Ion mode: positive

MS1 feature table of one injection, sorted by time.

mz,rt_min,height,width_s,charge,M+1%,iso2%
436.378,17.07,1.1e2,14,-,-,-
920.723,17.07,1.1e2,16,1,72,65
746.574,17.07,1.1e2,28,-,-,-
663.490,17.07,9.5e1,7,-,-,-
486.393,17.07,9.1e1,13,-,-,-
250.178,17.07,6.8e1,2,-,-,-
745.590,17.07,6.8e1,11,-,-,-
716.553,17.07,6.8e1,3,-,-,-
834.642,17.07,6.8e1,5,-,-,-
446.353,17.07,6.0e1,6,-,-,-
772.628,17.07,6.0e1,5,-,-,-
993.837,17.07,5.7e1,8,-,-,-
1035.899,17.07,5.5e1,10,-,-,-
413.281,17.07,4.7e1,7,-,-,-
625.535,17.08,1.5e2,7,-,-,-
657.555,17.08,1.5e2,16,-,-,-
643.543,17.08,1.5e2,26,-,-,-
671.566,17.08,1.5e2,16,-,-,-
512.410,17.08,1.5e2,12,-,-,-
544.461,17.08,1.4e2,14,-,-,-
696.598,17.08,1.3e2,20,-,-,-
711.605,17.08,1.2e2,7,-,-,-
526.524,17.08,1.0e2,18,-,-,-
744.599,17.08,9.8e1,5,-,-,-
397.344,17.08,7.0e1,12,-,-,-
773.610,17.08,6.8e1,6,-,-,-
426.382,17.08,6.0e1,10,-,-,-
1049.910,17.08,4.9e1,7,-,-,-
702.554,17.09,1.7e2,6,-,-,-
504.432,17.09,1.7e2,36,-,-,-
655.552,17.09,1.6e2,9,-,-,-
516.435,17.09,1.2e2,5,-,-,-
497.470,17.09,1.2e2,9,-,-,-
695.581,17.09,1.1e2,5,-,-,-
381.324,17.09,1.0e2,5,-,-,-
710.600,17.09,9.3e1,7,-,-,-
790.609,17.09,8.3e1,12,-,-,-
1081.938,17.09,5.0e1,5,-,-,-
669.559,17.10,1.3e2,16,-,-,-
450.391,17.10,1.2e2,6,-,-,-
419.331,17.10,1.1e2,4,-,-,-
403.302,17.10,9.6e1,26,-,-,-
462.389,17.10,9.6e1,7,-,-,-
1025.883,17.10,6.0e1,9,-,-,-
903.733,17.10,5.5e1,9,-,-,-
639.530,17.11,1.3e2,7,-,-,-
701.586,17.11,1.2e2,19,-,-,-
366.320,17.11,1.1e2,18,-,-,-
500.408,17.11,8.0e1,12,-,-,-
377.302,17.11,6.2e1,9,-,-,-
427.310,17.11,5.4e1,4,-,-,-
661.565,17.12,1.6e2,4,-,-,-
437.379,17.12,1.5e2,39,-,-,-
425.373,17.12,1.2e2,20,-,-,-
383.334,17.12,7.3e1,4,-,-,-
934.750,17.12,6.4e1,4,-,-,-
732.553,17.12,5.5e1,5,-,-,-
936.761,17.12,5.0e1,3,-,-,-
452.399,17.12,1.4e2,59,-,-,-
415.299,17.12,1.3e2,8,-,-,-
512.510,17.12,1.1e2,7,-,-,-
983.850,17.12,6.6e1,9,-,-,-
754.665,17.12,6.1e1,4,-,-,-
1015.886,17.12,5.3e1,4,-,-,-
832.247,17.12,5.3e1,11,-,-,-
570.597,17.12,5.0e1,3,-,-,-
494.449,17.13,1.6e2,5,-,-,-
584.495,17.13,1.6e2,7,-,-,-
662.619,17.13,1.5e2,3,-,-,-
530.447,17.13,1.5e2,22,-,-,-
514.417,17.13,9.8e1,9,-,-,-
380.325,17.13,9.1e1,27,-,-,-
367.310,17.13,7.0e1,18,-,-,-
426.391,17.13,6.3e1,11,-,-,-
907.742,17.13,6.1e1,10,-,-,-
291.250,17.13,4.9e1,5,-,-,-
998.855,17.13,4.8e1,3,-,-,-
833.244,17.13,4.7e1,8,-,-,-
726.622,17.14,1.1e2,4,-,-,-
681.578,17.14,1.0e2,4,-,-,-
747.587,17.14,9.1e1,5,-,-,-
1057.903,17.14,6.2e1,4,-,-,-
1007.854,17.14,5.6e1,9,-,-,-
444.344,17.14,5.4e1,5,-,-,-
471.368,17.15,1.3e2,6,-,-,-
102.091,17.15,9.9e1,55,-,-,-
394.334,17.15,8.5e1,27,-,-,-
923.727,17.15,6.8e1,5,-,-,-
935.745,17.15,6.0e1,6,-,-,-
772.614,17.15,5.7e1,4,-,-,-
967.810,17.15,5.6e1,5,-,-,-
627.525,17.16,1.6e2,9,-,-,-
443.334,17.16,1.1e2,5,-,-,-
382.319,17.16,5.4e1,5,-,-,-
1109.951,17.16,4.6e1,6,-,-,-
539.436,17.17,1.1e2,3,-,-,-
723.611,17.17,8.2e1,3,-,-,-
722.607,17.17,7.2e1,7,-,-,-
738.640,17.17,6.8e1,4,-,-,-
755.632,17.17,6.0e1,6,-,-,-
